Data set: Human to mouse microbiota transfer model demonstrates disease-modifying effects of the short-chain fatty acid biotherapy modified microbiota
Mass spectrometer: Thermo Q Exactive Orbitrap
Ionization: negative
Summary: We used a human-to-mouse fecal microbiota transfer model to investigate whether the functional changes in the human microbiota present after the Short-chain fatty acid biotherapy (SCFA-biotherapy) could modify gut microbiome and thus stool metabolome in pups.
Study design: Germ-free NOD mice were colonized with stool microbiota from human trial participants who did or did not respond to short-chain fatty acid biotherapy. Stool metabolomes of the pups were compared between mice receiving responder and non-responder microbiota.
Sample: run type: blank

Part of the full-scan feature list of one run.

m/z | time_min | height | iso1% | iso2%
93.0344 | 7.53 | 4.7e4 | - | -
140.9337 | 7.53 | 4.6e4 | - | -
141.0669 | 7.53 | 3.6e4 | - | -
171.1389 | 7.55 | 1.6e5 | - | -
386.1815 | 7.55 | 1.5e5 | - | -
517.2740 | 7.55 | 1.2e5 | - | -
641.2738 | 7.55 | 8.9e4 | - | -
107.9340 | 7.55 | 8.0e4 | - | -
125.0355 | 7.55 | 7.1e4 | - | -
237.1126 | 7.56 | 1.2e5 | - | -
154.9424 | 7.56 | 1.0e5 | - | -
229.9350 | 7.56 | 7.0e4 | - | -
155.1076 | 7.56 | 7.0e4 | - | -
99.0199 | 7.58 | 1.7e5 | - | -
205.1596 | 7.58 | 1.4e5 | - | -
805.4409 | 7.58 | 1.0e5 | - | -
721.4586 | 7.58 | 9.4e4 | - | -
200.0931 | 7.58 | 5.9e4 | - | -
133.0657 | 7.58 | 4.8e4 | - | -
183.1024 | 7.59 | 1.3e5 | - | -
619.2916 | 7.59 | 1.3e5 | - | -
95.9801 | 7.59 | 1.2e5 | - | -
122.0365 | 7.59 | 9.2e4 | - | -
225.0769 | 7.59 | 8.5e4 | - | -
199.1337 | 7.59 | 8.3e4 | - | -
161.0824 | 7.59 | 6.7e4 | - | -
179.0348 | 7.59 | 6.6e4 | - | -
139.0397 | 7.59 | 5.1e4 | - | -
105.9358 | 7.61 | 1.8e5 | - | -
611.4019 | 7.61 | 1.8e5 | - | -
579.2751 | 7.61 | 1.7e5 | - | -
162.9028 | 7.61 | 1.6e5 | - | -
823.4779 | 7.61 | 1.2e5 | - | -
164.8995 | 7.61 | 1.1e5 | - | -
207.1501 | 7.61 | 9.9e4 | - | -
260.1289 | 7.61 | 9.6e4 | - | -
201.0769 | 7.61 | 9.0e4 | - | -
211.0976 | 7.61 | 8.4e4 | - | -
139.9755 | 7.61 | 8.3e4 | - | -
351.1449 | 7.61 | 8.1e4 | - | -
127.0399 | 7.61 | 7.9e4 | - | -
187.1336 | 7.61 | 7.7e4 | - | -
407.2153 | 7.61 | 7.6e4 | - | -
725.2572 | 7.61 | 6.5e4 | - | -
271.2280 | 7.61 | 6.3e4 | - | -
159.1025 | 7.62 | 1.8e5 | - | -
140.0715 | 7.62 | 1.5e5 | - | -
173.1182 | 7.62 | 1.4e5 | - | -
965.6615 | 7.62 | 1.3e5 | 67 | -
202.0722 | 7.62 | 1.3e5 | - | -
216.8303 | 7.62 | 1.2e5 | - | -
173.0823 | 7.62 | 1.1e5 | - | -
199.0611 | 7.62 | 9.7e4 | - | -
223.7981 | 7.62 | 9.7e4 | - | -
181.0869 | 7.62 | 8.6e4 | - | -
154.0509 | 7.62 | 8.4e4 | - | -
168.0664 | 7.62 | 7.9e4 | - | -
169.0868 | 7.62 | 7.8e4 | - | -
160.0403 | 7.62 | 7.5e4 | - | -
214.1447 | 7.64 | 1.7e5 | - | -
185.0818 | 7.64 | 1.6e5 | - | -
263.1345 | 7.64 | 1.5e5 | - | -
224.0928 | 7.64 | 1.4e5 | - | -
213.0770 | 7.64 | 1.3e5 | - | -
411.2736 | 7.64 | 1.2e5 | - | -
131.0712 | 7.64 | 1.2e5 | - | -
141.0193 | 7.64 | 1.2e5 | - | -
205.0506 | 7.64 | 1.1e5 | - | -
125.0243 | 7.64 | 1.1e5 | - | -
183.0664 | 7.64 | 1.1e5 | - | -
903.6615 | 7.64 | 1.0e5 | - | -
199.0973 | 7.64 | 1.0e5 | - | -
597.3115 | 7.64 | 1.0e5 | - | -
237.1366 | 7.64 | 9.6e4 | - | -
127.0762 | 7.64 | 8.8e4 | - | -
197.0819 | 7.64 | 8.3e4 | - | -
195.0663 | 7.64 | 6.2e4 | - | -
164.0717 | 7.64 | 6.2e4 | - | -
287.1620 | 7.64 | 6.0e4 | - | -
147.0666 | 7.65 | 1.8e5 | - | -
156.0665 | 7.65 | 1.7e5 | - | -
295.1765 | 7.65 | 1.3e5 | - | -
155.0349 | 7.65 | 1.3e5 | - | -
173.0454 | 7.65 | 1.2e5 | - | -
215.0924 | 7.65 | 1.1e5 | - | -
187.0976 | 7.65 | 1.1e5 | - | -
158.0821 | 7.65 | 9.6e4 | - | -
145.0869 | 7.65 | 9.3e4 | - | -
113.0355 | 7.65 | 9.3e4 | - | -
113.0607 | 7.65 | 9.2e4 | - | -
224.1653 | 7.65 | 8.9e4 | - | -
198.0774 | 7.65 | 7.9e4 | - | -
85.0292 | 7.65 | 7.8e4 | - | -
111.0199 | 7.67 | 9.0e4 | - | -
269.2485 | 7.68 | 5.0e4 | - | -
182.9234 | 7.72 | 3.6e4 | - | -
207.9449 | 7.75 | 4.8e4 | - | -
646.7806 | 7.75 | 4.5e4 | - | -
100.9782 | 7.76 | 4.0e4 | - | -
818.7113 | 7.78 | 4.5e4 | - | -
